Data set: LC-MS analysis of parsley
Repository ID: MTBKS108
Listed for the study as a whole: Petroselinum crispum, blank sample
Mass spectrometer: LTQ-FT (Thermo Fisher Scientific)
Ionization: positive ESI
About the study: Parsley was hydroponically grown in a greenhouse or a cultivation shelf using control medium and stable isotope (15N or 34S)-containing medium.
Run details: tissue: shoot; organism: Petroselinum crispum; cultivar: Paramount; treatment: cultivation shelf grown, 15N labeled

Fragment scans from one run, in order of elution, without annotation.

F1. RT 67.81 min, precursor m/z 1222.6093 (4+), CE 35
mass	int
1491.450	999
1274.497	467
1408.335	271
1485.476	221
1492.062	192
1275.248	164
1114.991	161
1268.949	161
1044.950	156
1114.010	152
1090.180	146
1465.833	129
960.776	129
955.369	110

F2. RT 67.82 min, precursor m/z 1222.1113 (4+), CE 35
mass	int
1490.919	999
1090.043	699
1407.526	578
1265.286	414
990.187	345
1782.378	285
817.122	261
1204.830	259
1379.647	242
1485.486	225
1203.746	224
1175.190	208
1484.680	190
876.600	173

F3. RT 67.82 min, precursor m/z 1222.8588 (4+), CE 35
mass	int
1491.720	999
1275.040	380
1442.475	270
1485.787	224
1176.628	184
1408.236	181
1492.587	109
1465.858	97
1370.130	87
1480.023	81
1408.839	72
1090.072	72
1617.963	68
1809.782	66

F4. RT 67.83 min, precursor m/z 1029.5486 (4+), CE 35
mass	int
1017.007	999
868.429	389
830.238	300
875.495	300
1011.105	262
958.526	225
993.632	206
927.864	206
823.060	169
836.253	152
999.582	150
967.280	132
1206.575	105
985.526	104

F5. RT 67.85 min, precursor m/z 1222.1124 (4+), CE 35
mass	int
1407.247	999
1273.883	995
1274.599	927
1090.192	702
1107.682	625
1297.207	489
1490.982	478
1044.417	477
1182.377	459
1473.695	337
1204.978	327
1486.256	326
1675.239	305
1061.698	296

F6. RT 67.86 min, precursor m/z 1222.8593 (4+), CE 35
mass	int
1491.821	999
1485.841	742
1274.990	551
1442.412	420
1408.491	176
1268.896	141
1176.556	127
1276.025	124
413.244	111
1063.573	106
1774.731	85
990.046	81
1372.677	79
1465.918	72

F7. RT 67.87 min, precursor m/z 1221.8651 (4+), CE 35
mass	int
1490.496	999
808.968	690
1262.193	623
890.134	521
978.054	389
1090.048	389
1274.030	268
1484.427	267
1345.860	267
1178.304	255
990.045	245
1174.988	233
1134.371	233
1268.268	226

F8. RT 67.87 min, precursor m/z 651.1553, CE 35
mass	int
271.145	999
519.237	610
565.190	60
433.163	46

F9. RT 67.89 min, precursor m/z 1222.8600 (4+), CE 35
mass	int
1491.804	999
1275.133	323
1408.340	300
1486.059	179
1442.581	143
1370.521	100
1176.345	99
1045.560	93
1269.231	71
1090.046	63
1436.479	62
808.247	57
1114.770	56
1276.173	51

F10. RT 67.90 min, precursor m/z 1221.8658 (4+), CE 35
mass	int
1490.408	999
1090.065	393
1407.547	259
1485.261	245
990.293	237
1484.232	194
1273.814	189
878.049	178
1113.735	162
903.559	162
1063.528	157
1776.700	156
1090.943	135
1813.891	124

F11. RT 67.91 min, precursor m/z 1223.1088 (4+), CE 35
mass	int
1492.038	999
1275.179	464
1408.529	317
1485.802	265
1442.653	209
1276.033	124
1268.948	123
1491.234	121
1269.591	111
1492.845	110
1063.560	107
1370.823	101
1486.584	98
1114.779	96

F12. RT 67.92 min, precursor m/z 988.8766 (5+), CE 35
mass	int
1333.301	999
1167.355	701
1127.992	613
1501.053	536
1501.713	535
1407.246	499
1203.344	429
1334.295	410
1132.190	407
1206.426	329
839.512	320
1502.608	304
1121.262	303
902.849	285

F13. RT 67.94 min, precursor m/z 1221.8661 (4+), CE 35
mass	int
1490.730	999
1428.297	647
858.406	620
1274.085	523
1204.087	508
1090.169	491
1435.349	451
961.745	432
1368.793	370
878.253	369
1572.969	323
1090.822	308
1771.998	283
1823.123	262

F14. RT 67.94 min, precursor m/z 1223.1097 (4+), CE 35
mass	int
1491.988	999
1275.438	744
1485.938	507
1408.574	491
1442.292	318
1370.520	272
1492.862	176
1491.344	171
1063.298	159
1269.186	139
1442.977	128
1176.317	125
1274.622	98
413.343	94

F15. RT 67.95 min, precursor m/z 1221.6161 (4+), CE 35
mass	int
1090.067	999
1490.733	487
990.203	435
978.158	385
1203.755	334
1489.806	276
1454.059	274
1179.310	229
1070.351	213
1229.740	203
1138.972	183
829.609	173
1235.806	172
1264.634	172

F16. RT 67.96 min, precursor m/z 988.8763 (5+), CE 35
mass	int
1333.058	999
1334.006	818
1167.403	736
1501.526	679
969.378	621
1132.726	609
1202.722	602
1127.841	595
1408.052	537
1203.801	532
1407.059	474
839.461	440
1132.121	394
1121.256	394

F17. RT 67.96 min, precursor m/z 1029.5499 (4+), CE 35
mass	int
1006.912	999
1017.838	893
775.559	764
1282.070	619
1066.409	557
967.475	499
1011.326	437
1012.918	418
982.680	400
1282.893	364
1075.207	352
830.349	346
896.166	330
1168.877	327

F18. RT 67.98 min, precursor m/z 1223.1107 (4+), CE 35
mass	int
1492.295	999
1491.672	744
1275.083	738
1486.097	441
1442.726	271
1408.531	257
1370.560	250
1176.752	158
1063.638	119
1409.454	109
1269.026	101
1485.458	98
1275.861	88
1479.915	86

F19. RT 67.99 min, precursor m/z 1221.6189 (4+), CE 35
mass	int
1490.074	999
1089.994	852
990.202	824
977.931	476
1267.794	447
1141.470	379
1484.373	351
861.551	350
1196.785	337
1416.025	310
1243.970	294
1273.391	281
390.277	225
1368.996	210

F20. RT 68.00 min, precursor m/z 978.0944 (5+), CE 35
mass	int
1114.169	999
956.189	718
919.151	297
1056.141	232
959.119	185
777.172	146
959.932	117
758.904	107
780.013	105
815.236	101
1081.569	98
1274.483	87
1503.515	84
1077.517	84

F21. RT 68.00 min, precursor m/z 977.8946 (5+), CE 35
mass	int
955.895	999
1113.736	421
868.775	295
918.832	228
1109.203	219
750.979	204
1200.491	201
1194.896	196
1027.426	166
598.062	159
1491.345	152
1056.374	151
1081.624	136
1548.322	129

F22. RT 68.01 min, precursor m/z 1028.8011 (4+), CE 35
mass	int
1005.613	999
699.429	770
996.572	713
1011.235	626
1010.448	571
1407.590	524
383.217	473

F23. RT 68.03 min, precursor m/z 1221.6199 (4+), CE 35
mass	int
1273.781	999
1090.161	689
1040.353	432
1612.515	408
901.474	390
1490.052	338
1175.896	304
1269.011	287
766.209	286
1185.729	277
1074.239	261
1695.932	261
1466.481	247
778.950	234

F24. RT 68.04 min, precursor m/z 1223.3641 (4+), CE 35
mass	int
1492.428	999
1275.407	379
1486.552	198
1409.043	197
1442.928	191
1491.703	143
1269.361	125
1485.823	121
1370.481	93
1063.435	83
1176.496	65
1408.255	64
1480.300	50

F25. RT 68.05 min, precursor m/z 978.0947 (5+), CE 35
mass	int
1114.167	999
956.183	376
1274.582	329
919.342	184
839.692	116
1245.340	93
1072.563	80
958.896	80
1027.502	79
1076.879	78
1549.629	73
1765.750	70
1369.969	65
1233.718	63

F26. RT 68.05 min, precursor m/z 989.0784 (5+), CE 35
mass	int
1501.437	999
1333.091	798
1166.968	683
1502.404	620
1333.773	606
1132.491	565
1407.948	561
640.703	552
1167.719	510
1203.719	494
1121.212	476
1334.493	457
1407.126	431
1408.797	385

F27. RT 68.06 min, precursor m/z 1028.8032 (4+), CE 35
mass	int
1012.538	999
1390.734	892
1020.060	827
841.365	783
693.518	654
885.617	608
788.842	568
615.667	566
503.497	499
1090.574	479
909.679	391

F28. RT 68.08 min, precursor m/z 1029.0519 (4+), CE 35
mass	int
972.645	999
1010.285	947
872.393	857
979.965	803
1374.919	693
647.527	667
969.320	583
984.554	470
866.619	443
1250.623	415
1282.339	332
874.602	332
908.817	332
982.239	332

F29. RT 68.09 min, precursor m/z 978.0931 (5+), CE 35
mass	int
1056.178	999
1114.445	764
1113.773	735
956.167	661
1081.831	437
625.180	393
1274.268	350
944.778	341
815.579	332
956.775	313
941.772	233
1043.980	224
1576.006	216
927.008	216

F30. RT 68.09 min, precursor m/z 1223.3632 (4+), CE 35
mass	int
1492.350	999
1442.846	322
1486.229	294
1491.736	268
1408.725	268
1275.091	238
1275.833	219
1370.723	132
1114.835	97
1063.269	83
1176.385	77
1269.433	73
413.191	60
1064.291	57

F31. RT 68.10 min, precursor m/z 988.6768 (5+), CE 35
mass	int
1332.584	999
1333.453	933
1132.325	898
1501.087	840
1166.921	819
1202.860	760
1127.993	669
1167.716	639
1201.765	627
1203.765	606
640.205	558
1407.581	539
903.198	536
1406.828	521

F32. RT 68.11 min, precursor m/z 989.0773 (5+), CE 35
mass	int
1167.630	999
1333.892	789
1407.401	781
1501.841	739
1128.021	709
1132.487	682
1500.943	670
1502.536	621
1203.887	567
640.804	519
1333.192	434
1133.162	411
1069.958	388
1202.855	383

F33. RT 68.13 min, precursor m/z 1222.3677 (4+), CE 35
mass	int
1491.117	999
1274.483	526
1441.826	323
1407.702	243
1485.395	229
1114.157	147
1090.100	113
1268.917	102
1492.282	86
1175.765	85
1203.776	81
1479.294	68
1369.591	63
1180.162	62

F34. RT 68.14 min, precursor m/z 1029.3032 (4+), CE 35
mass	int
871.761	999
982.274	794
1384.469	626
1294.187	597
1434.078	493
665.457	491
1011.709	456
733.715	426
1180.608	356
856.779	339
1075.921	322
928.810	276
1245.925	273
1383.195	272

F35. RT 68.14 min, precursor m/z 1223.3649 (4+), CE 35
mass	int
1492.235	999
1275.560	353
1486.247	290
1442.788	212
1408.694	162
1409.365	112
1274.816	83
1063.590	80
1491.511	72
1269.716	66
1371.029	62
1436.942	59
1269.000	54
1480.126	53

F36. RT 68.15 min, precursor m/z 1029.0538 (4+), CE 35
mass	int
1150.682	999
1250.233	775
891.784	745
534.741	660
883.526	592
1261.639	588
935.572	543
929.475	529
1187.767	495
924.516	465
438.059	437
831.860	402
966.621	401
1651.962	400

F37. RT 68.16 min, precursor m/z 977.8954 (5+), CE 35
mass	int
1114.016	999
1118.478	972
1055.692	741
891.602	406
918.841	403
1113.233	370
797.326	300
959.545	298
640.277	244
958.622	206
1201.407	197
760.068	187
1582.239	153
504.584	150

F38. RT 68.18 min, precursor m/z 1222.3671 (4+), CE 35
mass	int
1491.551	999
1490.865	835
1274.216	380
1274.835	314
1441.789	279
1407.955	278
1369.932	191
1485.228	174
1479.515	145
1175.566	116
1345.832	114
1062.375	114
1492.689	106
1818.135	104

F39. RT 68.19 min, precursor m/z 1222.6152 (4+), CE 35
mass	int
1491.557	999
1485.574	338
1408.225	307
1274.587	225
1442.380	164
1275.227	151
1492.236	110
1269.080	81
1114.477	79
1063.606	74
1370.193	57
1482.413	55
1265.867	49
1475.058	47

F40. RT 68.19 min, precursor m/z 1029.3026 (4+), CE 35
mass	int
1012.778	999
1139.502	600
1017.411	600
824.114	450
831.949	367
639.348	366
905.704	333
1238.882	332
1225.317	323
509.514	318
1263.031	317
1102.400	300
958.482	283
1255.722	283

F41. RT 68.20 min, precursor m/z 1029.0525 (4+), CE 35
mass	int
1084.464	999
959.507	943
982.130	933
792.304	896
1075.135	896
1149.775	862
1133.922	829
1011.372	827
1502.520	791
850.967	756
1012.835	621
523.136	586
1205.853	551
879.564	517

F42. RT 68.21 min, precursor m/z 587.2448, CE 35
mass	int
299.153	999
569.371	224
301.204	125
271.225	62
543.453	49

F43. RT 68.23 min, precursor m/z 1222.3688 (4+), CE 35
mass	int
1491.196	999
1441.893	295
1274.526	263
1485.376	187
1492.188	159
1407.990	138
1407.365	130
1479.637	126
1275.147	99
1114.273	93
1370.080	91
1268.297	81
1773.532	78
1276.205	56

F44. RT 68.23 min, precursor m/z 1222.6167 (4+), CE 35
mass	int
1491.494	999
1274.850	547
1485.516	405
1370.041	184
1408.196	159
1490.605	98
1063.400	98
1442.274	97
1401.899	74
1441.526	64
1465.894	61
1064.455	58
1275.774	57
1268.584	55

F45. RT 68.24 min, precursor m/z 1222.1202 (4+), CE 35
mass	int
1490.958	999
1274.755	458
1485.542	280
1407.857	131
990.271	114
1442.129	102
1882.350	84
1090.276	83
1203.533	81
1952.070	79
1441.484	79
1369.654	76
1346.429	64
1175.904	64

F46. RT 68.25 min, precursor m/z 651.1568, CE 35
mass	int
271.096	999
519.147	651
565.042	47
433.105	45

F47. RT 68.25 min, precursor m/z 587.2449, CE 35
mass	int
299.171	999
569.350	230
298.262	127
301.169	112
543.319	59
271.145	48
300.187	46
568.426	45

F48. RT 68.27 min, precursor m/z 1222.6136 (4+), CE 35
mass	int
1491.531	999
1485.627	346
1408.370	288
1274.981	247
1442.314	238
1268.644	170
1370.084	165
1407.759	108
1176.083	100
1492.618	69
1479.583	60
1063.243	59
1114.386	59
1441.004	56

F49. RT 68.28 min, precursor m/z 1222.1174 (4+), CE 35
mass	int
1491.008	999
1274.398	640
1484.790	587
1090.089	307
1441.587	279
1442.401	208
1369.922	203
1407.533	174
1175.854	170
1486.530	169
1425.370	148
1208.177	145
1063.354	145
1275.993	141

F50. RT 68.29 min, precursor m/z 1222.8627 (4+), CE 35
mass	int
1491.702	999
1274.841	369
1485.675	298
1442.301	180
1408.669	104
1407.918	92
1114.434	86
1176.393	85
1269.243	69
1268.639	62
1479.895	59
1063.396	58
1442.940	51
1435.977	49

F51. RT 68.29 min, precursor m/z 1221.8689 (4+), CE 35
mass	int
1490.671	999
1274.164	433
1484.360	273
1407.420	179
1090.113	172
1441.690	119
1369.777	104
1384.127	94
1259.478	91
1029.927	82
1166.731	79
1044.695	75
1345.385	66
1491.658	66

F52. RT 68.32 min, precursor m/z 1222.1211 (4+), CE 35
mass	int
1491.128	999
1441.740	576
1274.263	243
1485.256	230
1268.382	158
1063.501	98
1089.934	91
1368.807	82
1473.748	78
1407.242	76
1427.834	71
1091.000	70
1369.413	60
1490.005	59

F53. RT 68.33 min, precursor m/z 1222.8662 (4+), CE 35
mass	int
1491.767	999
1274.916	472
1442.434	325
1485.756	319
1408.294	317
1370.452	143
1063.559	108
1114.647	97
1176.414	91
1491.077	89
1492.986	66
1464.873	50
1436.693	48
1479.722	47

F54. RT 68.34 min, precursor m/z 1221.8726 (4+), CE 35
mass	int
1491.014	999
1089.946	410
1484.754	374
1268.464	346
1490.288	296
1441.151	251
1773.321	222
1274.295	194
990.292	193
1157.507	144
1174.284	139
1483.966	133
561.671	133
890.161	120

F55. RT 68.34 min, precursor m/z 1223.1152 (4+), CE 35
mass	int
1491.900	999
1408.490	233
1486.031	221
1275.490	204
1442.759	199
1274.760	136
1370.506	110
1269.052	85
1063.483	79
1485.417	47
1436.334	44
1176.193	43

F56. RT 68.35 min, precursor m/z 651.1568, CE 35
mass	int
271.148	999
519.157	665
565.188	58
433.215	57

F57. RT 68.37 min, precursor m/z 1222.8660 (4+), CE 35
mass	int
1491.627	999
1274.902	404
1408.362	356
1485.773	346
1442.204	243
1370.094	149
1176.285	74
1479.677	64
1492.444	63
1114.483	62
1063.561	62
1490.892	56
1062.861	56
1275.622	48

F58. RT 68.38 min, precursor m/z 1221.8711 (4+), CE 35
mass	int
1490.487	999
1090.125	902
990.093	437
1273.631	308
1491.241	278
1113.587	219
1176.194	183
1484.402	181
1441.798	166
1101.527	161
1911.508	153
1045.463	151
1274.556	144
1369.494	140

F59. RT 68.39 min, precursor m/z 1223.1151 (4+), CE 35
mass	int
1491.671	999
1275.031	772
1492.324	741
1485.875	407
1408.441	311
1442.820	305
1442.147	154
1063.584	122
1269.112	117
1370.865	110
413.387	105
1409.142	100
1114.640	99
1064.472	73

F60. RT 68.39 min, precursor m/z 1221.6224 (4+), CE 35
mass	int
1490.384	999
1484.360	711
1478.439	387
1089.961	259
1485.058	207
1139.672	184
1273.687	184
1174.873	173
1336.752	159
1177.717	143
1304.979	143
1297.697	130
1442.533	123
1203.544	123

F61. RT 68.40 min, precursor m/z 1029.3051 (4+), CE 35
mass	int
995.081	999
963.912	777
1206.981	577
864.612	502
1559.676	464
1282.433	415
1010.873	412
1013.650	400
1012.712	397
942.758	368
1109.239	356
980.806	352
1019.983	341
816.399	339

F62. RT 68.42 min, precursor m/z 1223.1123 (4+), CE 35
mass	int
1491.998	999
1275.100	454
1485.764	362
1408.904	205
1442.473	198
1370.569	127
1408.190	100
1479.886	100
1063.622	76
1486.597	64
1268.733	48
1265.911	44
1114.422	42

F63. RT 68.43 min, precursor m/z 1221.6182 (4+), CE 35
mass	int
1490.437	999
1273.645	256
990.080	168
1090.234	158
1846.441	95
1202.153	89
1290.173	87
1484.883	86
1113.748	81
978.199	79
1274.450	64
765.999	61
1407.213	55
960.956	55

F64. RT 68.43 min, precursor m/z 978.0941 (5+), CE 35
mass	int
956.267	999
1114.569	589
1274.376	445
1118.445	359
1113.917	358
869.774	315
1056.030	184
1090.853	181
888.871	161
661.444	152
1297.897	117
871.045	116
413.211	107
912.169	105

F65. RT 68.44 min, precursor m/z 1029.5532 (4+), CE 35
mass	int
1075.627	999
1391.759	894
1016.109	834
889.688	803
872.473	764
982.307	681
999.757	638
1042.929	594
1235.438	576
959.421	494
956.898	471
550.361	425
1010.614	409
1139.416	400

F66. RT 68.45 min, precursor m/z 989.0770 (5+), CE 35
mass	int
1167.878	999
1333.968	869
1333.087	867
1501.420	763
1408.016	578
1133.048	521
1132.237	498
969.706	489
1128.214	425
1203.850	424
903.699	412
1166.783	407
1407.124	385
1121.265	361

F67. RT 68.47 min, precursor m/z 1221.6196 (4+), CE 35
mass	int
1490.534	999
1090.203	877
990.151	388
1406.828	378
1273.891	369
960.111	341
1600.518	315
1203.605	284
413.152	265
1441.415	248
654.952	246
1306.194	218
1498.257	210
1641.573	208

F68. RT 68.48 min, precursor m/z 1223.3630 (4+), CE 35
mass	int
1492.140	999
1275.639	272
1486.153	254
1442.829	215
1408.792	215
1370.660	150
1274.928	93
1269.232	91
1114.911	90
1176.738	70
1063.658	65
1064.659	50
1371.350	45

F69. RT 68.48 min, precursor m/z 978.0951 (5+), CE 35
mass	int
1114.120	999
956.038	590
1274.858	477
881.663	230
959.413	77
1118.230	73
815.423	70
1062.513	63
1355.693	54
624.451	54
777.375	52
1587.041	45
1056.112	43
656.719	43

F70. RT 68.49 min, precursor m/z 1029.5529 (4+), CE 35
mass	int
1090.863	999
1282.431	839
1098.970	769
1066.837	733
1392.431	511
1132.564	488
1149.612	440
893.241	427
982.064	427
982.862	414
1141.320	356
968.726	354
1040.293	354
1418.928	330

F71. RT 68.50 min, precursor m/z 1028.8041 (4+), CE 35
mass	int
1409.161	999
1188.894	979
999.427	943
1010.609	935
872.202	844
1286.352	604
1390.921	538
935.361	534
705.297	489
908.975	428
1304.268	405
860.147	389
1132.363	380
1643.273	379

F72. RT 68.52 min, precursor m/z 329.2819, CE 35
mass	int
311.319	999
252.981	82
286.971	42

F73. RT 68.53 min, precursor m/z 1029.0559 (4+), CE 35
mass	int
983.975	999
1343.744	832
1099.848	733
889.523	712
1264.510	616
1235.034	576
1140.627	480
1116.983	451
924.345	445
1391.700	424
1054.361	423
1790.983	404
982.220	365
970.051	349

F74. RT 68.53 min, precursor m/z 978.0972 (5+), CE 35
mass	int
1114.165	999
956.011	285
1118.818	191
1055.842	179
1064.357	144
869.549	119
1027.554	112
1274.558	103
959.411	96
1033.846	91
882.279	86
1078.077	85
1140.635	76
1004.135	74

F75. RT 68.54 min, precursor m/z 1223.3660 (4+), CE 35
mass	int
1492.351	999
1486.172	341
1275.448	276
1408.840	255
1442.581	203
1491.624	128
1370.702	103
1114.845	85
1269.506	74
1480.152	69
1063.460	56
1274.629	49
1176.720	43

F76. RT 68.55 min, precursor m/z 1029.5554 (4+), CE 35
mass	int
1169.203	999
982.651	830
1168.331	715
889.405	658
1392.461	605
973.997	558
1391.645	556
995.919	500
965.079	489
1226.044	443
1011.620	421
1099.366	420
823.344	415
857.238	410

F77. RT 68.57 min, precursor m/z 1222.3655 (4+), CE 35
mass	int
1491.263	999
1274.486	436
1485.315	294
1369.784	247
1441.953	222
1407.631	172
1408.388	132
1090.057	101
1114.095	99
1490.647	92
1063.390	59
1288.962	54
777.364	52
1436.377	51

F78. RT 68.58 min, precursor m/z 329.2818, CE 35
mass	int
311.287	999
293.266	50

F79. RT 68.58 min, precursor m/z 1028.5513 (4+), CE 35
mass	int
875.364	999
938.459	817
959.076	732
982.147	690
974.074	674
1167.555	646
1100.136	605
999.183	540
495.464	538
1363.474	527
1010.534	516
963.181	505
1091.505	477
1098.820	454

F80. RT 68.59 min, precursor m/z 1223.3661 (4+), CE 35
mass	int
1492.136	999
1275.399	399
1408.783	273
1442.910	193
1486.566	103
1370.719	95
1485.758	82
1269.270	65
1176.352	61
1480.057	59
1063.595	53
1493.113	53
1064.494	49
1114.632	41

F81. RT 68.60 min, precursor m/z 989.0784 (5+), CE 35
mass	int
1333.880	999
1132.388	921
1167.438	620
1407.230	545
1408.256	521
1333.202	501
1168.325	472
1501.063	468
1203.551	452
1084.572	426
1121.672	421
1070.087	413
903.255	393
641.138	380

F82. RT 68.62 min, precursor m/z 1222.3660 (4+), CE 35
mass	int
1491.166	999
1274.543	418
1441.959	254
1408.059	169
1485.049	165
1268.528	135
1369.954	105
1345.825	99
1063.596	73
1090.316	62
1203.623	58
1114.135	48
561.582	47

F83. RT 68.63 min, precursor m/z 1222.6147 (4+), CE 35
mass	int
1491.423	999
1274.635	424
1485.296	301
1442.109	190
1408.079	152
1369.950	92
1176.000	90
1370.846	64
1063.520	64
1268.772	63
1486.238	56
1408.738	52
1911.546	47
413.299	43

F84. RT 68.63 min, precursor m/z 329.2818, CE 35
mass	int
311.275	999
310.240	207
253.053	58

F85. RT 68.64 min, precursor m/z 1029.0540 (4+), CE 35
mass	int
993.112	999
1308.301	470
936.116	456
813.189	455
1008.210	424
1544.181	407
1384.481	406
1418.062	395
1452.465	361
922.292	361
1227.130	360
824.671	320
1118.681	318
1184.262	316

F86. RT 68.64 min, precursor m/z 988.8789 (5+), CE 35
mass	int
1501.631	999
1332.893	922
1166.987	911
1408.044	747
1132.112	714
1168.038	707
1407.147	659
1203.507	657
1502.529	544
1194.287	540
1304.294	518
1333.654	491
1201.836	414
903.751	414

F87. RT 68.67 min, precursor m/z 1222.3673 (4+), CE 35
mass	int
1491.182	999
1407.897	255
1485.228	247
1441.842	229
1274.406	153
1275.258	104
1369.790	99
1114.072	68
1273.761	63
1089.933	60
413.362	57
1176.008	56
1479.432	54
1063.490	54

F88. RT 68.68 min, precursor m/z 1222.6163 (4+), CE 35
mass	int
1491.302	999
1274.797	349
1408.043	266
1485.333	260
1441.952	175
1274.167	120
1370.111	100
1268.612	98
1062.829	63
1063.543	60
1479.420	57
1175.812	43

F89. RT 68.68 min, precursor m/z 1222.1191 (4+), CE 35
mass	int
1490.892	999
1484.907	660
1491.647	386
1441.456	322
1274.214	280
1401.722	215
1442.163	179
1175.249	146
1407.702	136
1063.483	124
1113.953	106
1369.782	95
1203.887	87
1090.164	85

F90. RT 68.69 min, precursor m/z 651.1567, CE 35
mass	int
271.082	999
519.253	689
565.142	52
433.231	48

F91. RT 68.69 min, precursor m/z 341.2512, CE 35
mass	int
323.359	999
247.274	59
305.323	44
